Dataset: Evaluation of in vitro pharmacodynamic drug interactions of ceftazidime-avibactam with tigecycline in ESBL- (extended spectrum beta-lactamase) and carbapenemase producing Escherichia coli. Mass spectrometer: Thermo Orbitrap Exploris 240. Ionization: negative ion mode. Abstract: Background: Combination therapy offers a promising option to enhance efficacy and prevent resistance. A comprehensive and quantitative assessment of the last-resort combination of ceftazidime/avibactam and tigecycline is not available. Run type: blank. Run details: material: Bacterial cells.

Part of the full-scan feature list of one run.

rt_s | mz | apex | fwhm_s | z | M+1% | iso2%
252 | 136.8633 | 8.7e5 | 13 | - | - | -
252 | 277.0094 | 5.3e5 | 3 | - | - | -
252 | 198.0787 | 2.1e5 | 2 | - | - | -
252 | 213.0896 | 1.8e5 | 4 | - | - | -
252 | 184.0630 | 1.1e5 | 2 | - | - | -
252 | 200.0943 | 1.0e5 | 4 | - | - | -
252 | 212.0943 | 9.9e4 | 3 | - | - | -
252 | 211.0740 | 6.9e4 | 7 | - | - | -
252 | 252.8410 | 6.8e4 | 5 | - | - | -
253 | 73.0295 | 7.5e5 | 14 | - | - | -
254 | 169.8337 | 6.4e5 | 8 | - | - | -
254 | 170.8334 | 5.2e5 | 18 | - | - | -
256 | 109.0408 | 1.2e6 | 2 | - | - | -
256 | 91.0302 | 8.9e5 | 2 | 1 | 5 | -
256 | 145.0521 | 6.8e5 | 2 | - | - | -
256 | 68.0142 | 6.6e5 | 2 | - | - | -
256 | 132.0568 | 6.1e5 | 2 | - | - | -
256 | 107.0364 | 5.7e5 | 2 | - | - | -
256 | 130.0412 | 4.9e5 | 2 | - | - | -
256 | 92.0255 | 4.4e5 | 2 | - | - | -
256 | 133.0521 | 3.7e5 | 2 | - | - | -
256 | 120.0568 | 3.7e5 | 2 | - | - | -
256 | 131.0364 | 3.5e5 | 2 | - | - | -
256 | 118.0412 | 3.3e5 | 2 | - | - | -
256 | 65.9986 | 3.2e5 | 2 | - | - | -
256 | 148.0518 | 3.1e5 | 2 | - | - | -
256 | 123.0565 | 2.4e5 | 2 | - | - | -
256 | 110.0361 | 2.4e5 | 2 | - | - | -
256 | 105.0459 | 2.4e5 | 2 | - | - | -
256 | 134.0361 | 2.3e5 | 2 | - | - | -
256 | 136.0517 | 2.3e5 | 2 | - | - | -
256 | 147.0678 | 2.2e5 | 2 | - | - | -
256 | 122.0361 | 2.2e5 | 2 | - | - | -
256 | 150.0674 | 2.1e5 | 2 | - | - | -
256 | 144.0568 | 2.1e5 | 3 | - | - | -
256 | 134.0725 | 2.1e5 | 2 | - | - | -
256 | 121.0521 | 2.0e5 | 2 | - | - | -
256 | 67.0302 | 1.9e5 | 5 | - | - | -
256 | 138.0674 | 1.7e5 | 2 | - | - | -
256 | 107.0252 | 1.6e5 | 2 | - | - | -
256 | 90.0098 | 1.6e5 | 3 | - | - | -
256 | 116.0255 | 1.6e5 | 2 | - | - | -
256 | 104.0255 | 1.5e5 | 2 | - | - | -
256 | 116.9346 | 1.5e5 | 3 | - | - | -
256 | 66.0098 | 1.4e5 | 3 | - | - | -
256 | 96.0568 | 1.4e5 | 2 | - | - | -
256 | 81.0458 | 1.2e5 | 3 | - | - | -
256 | 149.0469 | 1.1e5 | 3 | - | - | -
256 | 107.0381 | 1.0e5 | 4 | - | - | -
256 | 200.0943 | 9.5e4 | 4 | - | - | -
256 | 233.9848 | 9.3e4 | 4 | - | - | -
256 | 146.0725 | 9.2e4 | 7 | - | - | -
256 | 99.0201 | 9.0e4 | 9 | - | - | -
256 | 84.0285 | 8.2e4 | 4 | - | - | -
256 | 165.0784 | 8.0e4 | 2 | - | - | -
256 | 108.0568 | 7.7e4 | 4 | - | - | -
256 | 79.0302 | 7.6e4 | 5 | - | - | -
256 | 121.0408 | 7.6e4 | 4 | - | - | -
256 | 142.0411 | 7.5e4 | 4 | - | - | -
256 | 137.0358 | 6.4e4 | 3 | - | - | -
256 | 161.0471 | 6.3e4 | 3 | - | - | -
256 | 135.0565 | 5.9e4 | 3 | - | - | -
258 | 61.9884 | 1.5e6 | 7 | - | - | -
258 | 174.8272 | 6.7e4 | 39 | - | - | -
259 | 121.0296 | 1.4e5 | 15 | - | - | -
259 | 136.8633 | 7.7e5 | 2 | - | - | -
261 | 123.9022 | 3.4e5 | 3 | - | - | -
262 | 136.8633 | 7.9e5 | 2 | - | - | -
262 | 161.8851 | 8.0e4 | 7 | - | - | -
263 | 134.8652 | 1.5e6 | 21 | - | - | -
263 | 141.0171 | 7.9e5 | 19 | - | - | -
263 | 171.8319 | 1.1e5 | 5 | - | - | -
265 | 61.9884 | 1.6e6 | 7 | - | - | -
266 | 146.9661 | 5.6e5 | 10 | - | - | -
266 | 61.9884 | 1.6e6 | 2 | - | - | -
266 | 275.0114 | 3.1e5 | 5 | - | - | -
267 | 174.8294 | 1.4e5 | 42 | - | - | -
269 | 136.8634 | 7.9e5 | 12 | - | - | -
269 | 146.9661 | 6.0e5 | 4 | - | - | -
269 | 123.9022 | 4.0e5 | 8 | - | - | -
269 | 60.0172 | 7.7e4 | 4 | - | - | -
270 | 83.0252 | 1.2e6 | 11 | - | - | -
272 | 141.0171 | 8.7e5 | 3 | - | - | -
272 | 275.0113 | 4.1e5 | 3 | - | - | -
272 | 277.0094 | 2.0e5 | 3 | - | - | -
273 | 61.9884 | 1.8e6 | 4 | - | - | -
273 | 123.9022 | 3.7e5 | 4 | - | - | -
273 | 648.3388 | 7.2e4 | 89 | - | - | -
274 | 134.8653 | 1.4e6 | 6 | - | - | -
276 | 121.0296 | 1.4e5 | 6 | - | - | -
276 | 275.0115 | 4.5e5 | 2 | - | - | -
276 | 277.0095 | 2.0e5 | 3 | - | - | -
276 | 283.9066 | 5.8e4 | 6 | - | - | -
277 | 194.9739 | 7.6e5 | 2 | - | - | -
277 | 109.0409 | 6.5e5 | 2 | - | - | -
277 | 91.0303 | 5.2e5 | 2 | - | - | -
277 | 124.0518 | 4.6e5 | 2 | - | - | -
277 | 145.0522 | 3.9e5 | 2 | - | - | -
277 | 196.9722 | 3.2e5 | 2 | - | - | -
277 | 132.0569 | 3.1e5 | 2 | - | - | -
277 | 107.0445 | 3.0e5 | 2 | - | - | -
277 | 92.0255 | 3.0e5 | 2 | - | - | -
277 | 107.0364 | 2.7e5 | 2 | - | - | -
277 | 130.0413 | 2.6e5 | 2 | - | - | -
277 | 133.0521 | 2.4e5 | 3 | - | - | -
277 | 120.0569 | 2.3e5 | 2 | - | - | -
277 | 157.0522 | 2.2e5 | 2 | - | - | -
277 | 131.0365 | 2.2e5 | 4 | - | - | -
277 | 118.0412 | 1.9e5 | 2 | - | - | -
277 | 171.0679 | 1.9e5 | 3 | - | - | -
277 | 148.0519 | 1.8e5 | 2 | - | - | -
277 | 65.9986 | 1.7e5 | 2 | - | - | -
277 | 82.0299 | 1.6e5 | 2 | - | - | -
277 | 105.0460 | 1.6e5 | 2 | - | - | -
277 | 159.0679 | 1.6e5 | 2 | - | - | -
277 | 186.0788 | 1.4e5 | 4 | - | - | -
277 | 147.0678 | 1.3e5 | 2 | - | - | -
277 | 122.0362 | 1.3e5 | 4 | - | - | -
277 | 136.0518 | 1.2e5 | 2 | - | - | -
277 | 163.0628 | 1.2e5 | 2 | - | - | -
277 | 138.0674 | 1.2e5 | 4 | - | - | -
277 | 134.0362 | 1.2e5 | 2 | - | - | -
277 | 251.9954 | 1.2e5 | 4 | - | - | -
277 | 198.0787 | 1.1e5 | 2 | - | - | -
277 | 121.0521 | 1.1e5 | 2 | - | - | -
277 | 66.0099 | 1.1e5 | 3 | - | - | -
277 | 67.0302 | 1.1e5 | 3 | - | - | -
277 | 90.0098 | 1.1e5 | 6 | - | - | -
277 | 173.0835 | 1.0e5 | 2 | - | - | -
277 | 107.0252 | 1.0e5 | 3 | - | - | -
277 | 144.0569 | 8.8e4 | 3 | - | - | -
277 | 175.0627 | 8.6e4 | 2 | - | - | -
277 | 69.0095 | 8.4e4 | 3 | - | - | -
277 | 134.0726 | 8.3e4 | 2 | - | - | -
277 | 172.0631 | 8.1e4 | 4 | - | - | -
277 | 104.0256 | 7.6e4 | 5 | - | - | -
277 | 96.0568 | 7.0e4 | 4 | - | - | -
277 | 146.0725 | 5.8e4 | 7 | - | - | -
279 | 146.9661 | 7.7e5 | 9 | - | - | -
281 | 159.8870 | 3.0e5 | 26 | - | - | -
281 | 61.9884 | 1.9e6 | 5 | - | - | -
281 | 83.0251 | 1.3e6 | 12 | - | - | -
281 | 123.9022 | 4.5e5 | 9 | - | - | -
281 | 107.0364 | 1.7e5 | 2 | - | - | -
281 | 130.0412 | 1.1e5 | 2 | - | - | -
282 | 73.0295 | 7.6e5 | 2 | - | - | -
282 | 275.0114 | 1.7e5 | 6 | - | - | -
282 | 161.8849 | 1.3e5 | 24 | - | - | -
282 | 136.8634 | 7.8e5 | 16 | - | - | -
284 | 73.0296 | 7.5e5 | 6 | - | - | -
287 | 145.0521 | 1.1e5 | 7 | - | - | -
287 | 179.0383 | 9.5e4 | 9 | - | - | -
287 | 122.0361 | 7.1e4 | 4 | - | - | -
287 | 68.0142 | 1.9e5 | 11 | - | - | -
288 | 123.9022 | 4.5e5 | 11 | - | - | -
288 | 232.7561 | 5.9e4 | 7 | - | - | -
289 | 146.9661 | 1.0e6 | 11 | - | - | -
289 | 159.8870 | 4.6e5 | 14 | - | - | -
290 | 194.9739 | 4.7e5 | 2 | - | - | -
290 | 275.0113 | 4.1e5 | 3 | - | - | -
290 | 156.9910 | 3.8e5 | 130 | - | - | -
290 | 227.9841 | 2.7e5 | 2 | - | - | -
290 | 205.9375 | 2.1e5 | 4 | - | - | -
290 | 196.9721 | 1.9e5 | 3 | - | - | -
290 | 292.8723 | 1.8e5 | 2 | - | - | -
290 | 294.8701 | 1.8e5 | 2 | - | - | -
290 | 229.9823 | 1.3e5 | 3 | - | - | -
290 | 316.9168 | 1.1e5 | 4 | - | - | -
290 | 251.9953 | 1.0e5 | 5 | - | - | -
290 | 318.9150 | 9.8e4 | 3 | - | - | -
290 | 182.9642 | 8.5e4 | 11 | - | - | -
290 | 204.9349 | 5.5e4 | 4 | - | - | -
291 | 240.9697 | 1.6e6 | 13 | - | - | -
291 | 60.0185 | 1.0e5 | 6 | - | - | -
291 | 73.0295 | 6.8e5 | 6 | - | - | -
291 | 121.0296 | 1.5e5 | 19 | - | - | -
292 | 179.0383 | 8.7e4 | 10 | - | - | -
292 | 100.9051 | 7.9e4 | 104 | - | - | -
293 | 141.0171 | 1.1e6 | 11 | - | - | -
294 | 136.8633 | 6.7e5 | 3 | - | - | -
294 | 125.9004 | 1.7e5 | 8 | - | - | -
294 | 146.9661 | 1.1e6 | 6 | - | - | -
295 | 240.9697 | 1.8e6 | 4 | - | - | -
295 | 73.0296 | 6.9e5 | 9 | - | - | -
296 | 65.0146 | 9.0e5 | 4 | - | - | -
296 | 131.0364 | 1.2e5 | 4 | - | - | -
296 | 118.0412 | 9.8e4 | 6 | - | - | -
296 | 157.0522 | 9.7e4 | 6 | - | - | -
296 | 110.0361 | 6.9e4 | 3 | - | - | -
296 | 188.9042 | 6.4e4 | 51 | - | - | -
296 | 141.0171 | 1.1e6 | 3 | - | - | -
296 | 83.0252 | 1.0e6 | 6 | - | - | -
296 | 124.0518 | 2.1e5 | 6 | - | - | -
296 | 161.8852 | 1.6e5 | 22 | - | - | -
296 | 132.0569 | 1.4e5 | 6 | - | - | -
296 | 145.0522 | 1.4e5 | 5 | - | - | -
296 | 171.0679 | 1.3e5 | 3 | - | - | -
296 | 107.0364 | 1.3e5 | 6 | - | - | -
296 | 92.0255 | 1.2e5 | 7 | - | - | -
296 | 130.0412 | 1.1e5 | 6 | - | - | -
296 | 159.0679 | 8.2e4 | 4 | - | - | -
296 | 136.0518 | 7.9e4 | 5 | - | - | -
296 | 186.0788 | 7.7e4 | 4 | - | - | -
296 | 65.9986 | 7.1e4 | 6 | - | - | -
296 | 205.0733 | 6.7e4 | 3 | - | - | -
296 | 148.0518 | 5.9e4 | 6 | - | - | -
296 | 147.0678 | 5.9e4 | 4 | - | - | -
296 | 150.0675 | 5.6e4 | 6 | - | - | -
297 | 203.9397 | 4.4e5 | 3 | - | - | -
297 | 194.9739 | 2.9e5 | 3 | - | - | -
297 | 205.9377 | 2.1e5 | 3 | - | - | -
297 | 275.0113 | 1.9e5 | 3 | - | - | -
297 | 125.9004 | 1.6e5 | 4 | - | - | -
297 | 196.9721 | 1.4e5 | 3 | - | - | -
297 | 294.8703 | 1.3e5 | 3 | - | - | -
297 | 292.8724 | 1.2e5 | 3 | - | - | -
297 | 229.9822 | 1.0e5 | 5 | - | - | -
298 | 123.9022 | 4.3e5 | 13 | - | - | -
298 | 61.0206 | 6.4e4 | 7 | - | - | -
298 | 358.8227 | 6.4e4 | 71 | - | - | -
299 | 141.0171 | 1.1e6 | 3 | - | - | -
299 | 121.0296 | 1.5e5 | 5 | - | - | -
299 | 186.9059 | 1.4e5 | 55 | - | - | -
299 | 273.8859 | 1.3e5 | 80 | - | - | -
299 | 232.7716 | 5.9e4 | 22 | - | - | -
301 | 106.0412 | 1.1e6 | 3 | - | - | -
301 | 246.8484 | 9.3e4 | 92 | - | - | -
301 | 278.9333 | 8.3e4 | 65 | - | - | -
301 | 269.8895 | 5.9e5 | 97 | - | - | -
302 | 203.8534 | 1.2e5 | 89 | - | - | -
302 | 141.0171 | 1.2e6 | 3 | - | - | -
302 | 89.0245 | 3.9e5 | 59 | - | - | -
302 | 125.9004 | 1.6e5 | 4 | - | - | -
302 | 182.9643 | 1.1e5 | 13 | - | - | -
303 | 121.0296 | 1.4e5 | 4 | - | - | -
303 | 528.4571 | 9.2e4 | 50 | - | - | -
304 | 271.8877 | 5.4e5 | 93 | - | - | -
304 | 338.7739 | 3.3e5 | 97 | - | - | -
304 | 360.8209 | 8.4e4 | 74 | - | - | -
304 | 114.9363 | 6.5e4 | 4 | - | - | -
304 | 232.7565 | 5.8e4 | 26 | - | - | -
304 | 257.7854 | 8.8e4 | 55 | - | - | -
304 | 292.8724 | 6.1e4 | 2 | - | - | -
305 | 73.0296 | 6.7e5 | 4 | - | - | -
305 | 201.8553 | 1.4e5 | 36 | - | - | -
305 | 61.0206 | 7.6e4 | 7 | - | - | -
306 | 147.9467 | 2.7e5 | 9 | - | - | -
306 | 328.6651 | 1.7e5 | 84 | - | - | -
307 | 73.0296 | 6.6e5 | 2 | - | - | -
307 | 83.0251 | 5.0e5 | 2 | - | - | -
307 | 125.9004 | 1.7e5 | 5 | - | - | -
309 | 248.8464 | 9.2e4 | 100 | - | - | -
309 | 106.0412 | 7.9e5 | 3 | - | - | -
309 | 125.9003 | 1.8e5 | 3 | - | - | -
309 | 149.9449 | 1.5e5 | 121 | - | - | -
310 | 73.0295 | 6.9e5 | 11 | - | - | -
310 | 201.8553 | 1.3e5 | 27 | - | - | -
311 | 123.9022 | 4.4e5 | 7 | - | - | -
311 | 161.8852 | 1.7e5 | 19 | - | - | -
311 | 228.9510 | 8.5e4 | 85 | - | - | -
312 | 146.9661 | 1.3e6 | 20 | - | - | -
312 | 238.7567 | 2.9e5 | 140 | - | - | -
312 | 530.4548 | 1.0e5 | 59 | - | - | -
312 | 136.8634 | 7.0e5 | 23 | - | - | -
312 | 156.9910 | 4.4e5 | 10 | - | - | -
312 | 125.9004 | 1.8e5 | 4 | - | - | -
313 | 106.0412 | 1.7e6 | 2 | 1 | 5 | -
313 | 83.0251 | 1.1e6 | 18 | - | - | -
313 | 65.0146 | 7.5e5 | 21 | - | - | -
313 | 91.0302 | 1.9e5 | 12 | - | - | -
313 | 124.0517 | 1.6e5 | 2 | - | - | -
313 | 145.0521 | 1.2e5 | 7 | - | - | -
313 | 132.0569 | 1.2e5 | 2 | - | - | -
313 | 107.0364 | 1.1e5 | 7 | - | - | -
313 | 130.0412 | 8.7e4 | 2 | - | - | -
313 | 131.0365 | 7.8e4 | 7 | - | - | -
313 | 159.0678 | 7.0e4 | 10 | - | - | -
313 | 65.9986 | 6.6e4 | 7 | - | - | -
313 | 120.0568 | 6.3e4 | 16 | - | - | -
313 | 157.0522 | 6.1e4 | 6 | - | - | -
313 | 136.0517 | 5.5e4 | 4 | - | - | -
314 | 278.8221 | 3.4e5 | 87 | - | - | -
314 | 284.8151 | 7.4e4 | 85 | - | - | -
314 | 232.7573 | 6.1e4 | 18 | - | - | -
315 | 332.6603 | 4.2e5 | 87 | - | - | -
316 | 213.8824 | 1.6e5 | 78 | - | - | -
316 | 261.7807 | 6.6e4 | 41 | - | - | -
317 | 147.9467 | 2.9e5 | 19 | - | - | -
317 | 232.7578 | 6.5e4 | 21 | - | - | -
317 | 249.8407 | 1.1e6 | 110 | - | - | -
317 | 330.6627 | 3.8e5 | 97 | - | - | -
317 | 334.7780 | 3.6e5 | 87 | - | - | -
317 | 125.9000 | 1.7e5 | 6 | - | - | -
317 | 276.9364 | 1.2e5 | 81 | - | - | -
317 | 163.8823 | 8.6e4 | 64 | - | - | -
317 | 532.4523 | 6.6e4 | 60 | - | - | -
318 | 146.9661 | 1.4e6 | 12 | - | - | -
318 | 187.8397 | 4.9e5 | 89 | - | - | -
318 | 238.8775 | 2.1e5 | 91 | - | - | -
318 | 259.7831 | 1.0e5 | 60 | - | - | -
319 | 123.9022 | 4.5e5 | 17 | - | - | -
319 | 118.0412 | 6.2e4 | 13 | - | - | -
320 | 89.0245 | 4.5e5 | 13 | 1 | 3 | -
322 | 282.8174 | 2.5e5 | 92 | - | - | -
322 | 103.9568 | 1.1e5 | 122 | - | - | -
323 | 106.0411 | 6.5e5 | 4 | - | - | -
323 | 280.8198 | 4.2e5 | 90 | - | - | -
323 | 245.9687 | 8.3e4 | 80 | - | - | -
324 | 293.9008 | 6.0e4 | 75 | - | - | -
324 | 159.8870 | 4.8e5 | 58 | - | - | -
324 | 189.8379 | 4.2e5 | 87 | - | - | -
324 | 276.7722 | 5.9e4 | 59 | - | - | -
325 | 244.9654 | 1.0e6 | 97 | - | - | -
325 | 336.7760 | 5.4e5 | 102 | - | - | -
325 | 236.8793 | 2.5e5 | 92 | - | - | -
325 | 184.9612 | 9.1e4 | 82 | - | - | -
325 | 232.7565 | 6.7e4 | 33 | - | - | -
325 | 186.9600 | 6.0e4 | 80 | - | - | -
325 | 334.6579 | 2.4e5 | 87 | - | - | -
325 | 211.8841 | 1.6e5 | 78 | - | - | -
326 | 242.9665 | 1.5e6 | 95 | - | - | -
326 | 73.0295 | 6.1e5 | 8 | - | - | -
326 | 156.9910 | 4.7e5 | 7 | - | - | -
326 | 340.7718 | 1.1e5 | 72 | - | - | -
326 | 61.0205 | 6.4e4 | 3 | - | - | -
327 | 278.7703 | 9.2e4 | 56 | - | - | -
328 | 230.9498 | 5.5e4 | 48 | - | - | -
329 | 161.8853 | 1.6e5 | 29 | - | - | -
329 | 134.8651 | 1.4e6 | 26 | - | - | -
329 | 243.8994 | 3.1e5 | 70 | - | - | -
332 | 136.8633 | 7.5e5 | 15 | - | - | -
332 | 273.8520 | 1.4e5 | 96 | - | - | -
332 | 171.1392 | 8.8e4 | 54 | 1 | 15 | -
332 | 89.0245 | 4.9e5 | 9 | - | - | -
332 | 123.9022 | 4.1e5 | 4 | - | - | -
332 | 271.8543 | 3.3e5 | 123 | - | - | -
332 | 233.8275 | 9.6e4 | 62 | - | - | -
333 | 73.0296 | 5.5e5 | 5 | - | - | -
333 | 83.0251 | 5.2e5 | 12 | - | - | -
333 | 269.8563 | 3.1e5 | 142 | - | - | -
333 | 251.8385 | 1.6e5 | 108 | - | - | -
334 | 243.9672 | 1.9e5 | 92 | - | - | -
334 | 198.8534 | 1.3e5 | 41 | - | - | -
334 | 322.7603 | 7.7e4 | 72 | - | - | -
334 | 146.9661 | 1.3e6 | 5 | - | - | -
335 | 201.8484 | 2.6e5 | 51 | - | - | -
335 | 125.9005 | 1.8e5 | 16 | - | - | -
335 | 205.9377 | 7.8e4 | 3 | - | - | -
336 | 146.9661 | 1.3e6 | 2 | - | - | -
337 | 147.9467 | 2.7e5 | 9 | - | - | -
338 | 141.0171 | 1.2e6 | 40 | - | - | -
338 | 182.9217 | 5.7e5 | 297 | - | - | -
338 | 98.9069 | 1.3e5 | 111 | - | - | -
339 | 123.9022 | 4.6e5 | 5 | - | - | -
339 | 179.0383 | 1.0e5 | 17 | - | - | -
339 | 191.8351 | 1.5e5 | 87 | - | - | -
340 | 336.6554 | 9.8e4 | 77 | - | - | -
340 | 142.9754 | 7.6e4 | 101 | - | - | -
341 | 156.9910 | 4.9e5 | 22 | - | - | -
341 | 121.0297 | 1.8e5 | 399 | - | - | -
341 | 232.7716 | 6.7e4 | 27 | - | - | -
342 | 89.0245 | 4.9e5 | 9 | - | - | -
342 | 123.9022 | 4.1e5 | 3 | - | - | -
342 | 106.0412 | 4.0e5 | 3 | - | - | -
342 | 125.9002 | 1.8e5 | 9 | - | - | -
343 | 101.0245 | 1.0e5 | 82 | - | - | -
344 | 201.8552 | 1.2e5 | 32 | - | - | -
344 | 221.8034 | 8.8e4 | 10 | - | - | -
345 | 134.8651 | 1.4e6 | 17 | - | - | -
345 | 245.8948 | 1.2e5 | 74 | - | - | -
345 | 179.0383 | 1.0e5 | 6 | - | - | -
345 | 322.9729 | 6.7e4 | 75 | - | - | -
345 | 143.9916 | 6.6e4 | 69 | - | - | -
345 | 146.9661 | 1.3e6 | 6 | - | - | -
345 | 226.9542 | 1.4e5 | 84 | - | - | -
345 | 232.7716 | 6.0e4 | 26 | - | - | -
346 | 180.9237 | 1.3e6 | 305 | - | - | -
346 | 200.8504 | 1.1e5 | 26 | - | - | -
346 | 231.8294 | 9.7e4 | 65 | - | - | -
347 | 125.9004 | 2.1e5 | 6 | - | - | -
347 | 236.7591 | 1.5e6 | 145 | - | - | -
347 | 89.0245 | 5.5e5 | 5 | - | - | -
347 | 182.9643 | 1.4e5 | 71 | - | - | -
348 | 136.8634 | 8.5e5 | 16 | - | - | -
349 | 241.9731 | 1.8e5 | 92 | - | - | -
350 | 106.0412 | 6.2e5 | 3 | - | - | -
350 | 83.0252 | 5.9e5 | 13 | - | - | -
350 | 91.0302 | 1.1e5 | 31 | - | - | -
351 | 89.0245 | 5.9e5 | 9 | - | - | -
351 | 162.9401 | 1.0e5 | 86 | - | - | -
352 | 170.8336 | 8.9e5 | 4 | - | - | -
352 | 232.7565 | 6.6e4 | 19 | - | - | -
352 | 136.8633 | 8.5e5 | 6 | - | - | -
352 | 198.8534 | 1.9e5 | 16 | - | - | -
353 | 218.0066 | 6.0e4 | 57 | - | - | -
354 | 125.9004 | 2.0e5 | 7 | - | - | -
355 | 179.0383 | 1.0e5 | 8 | - | - | -
355 | 141.0171 | 1.3e6 | 14 | - | - | -
355 | 146.9661 | 1.1e6 | 4 | - | - | -
355 | 217.0032 | 7.6e5 | 103 | - | - | -
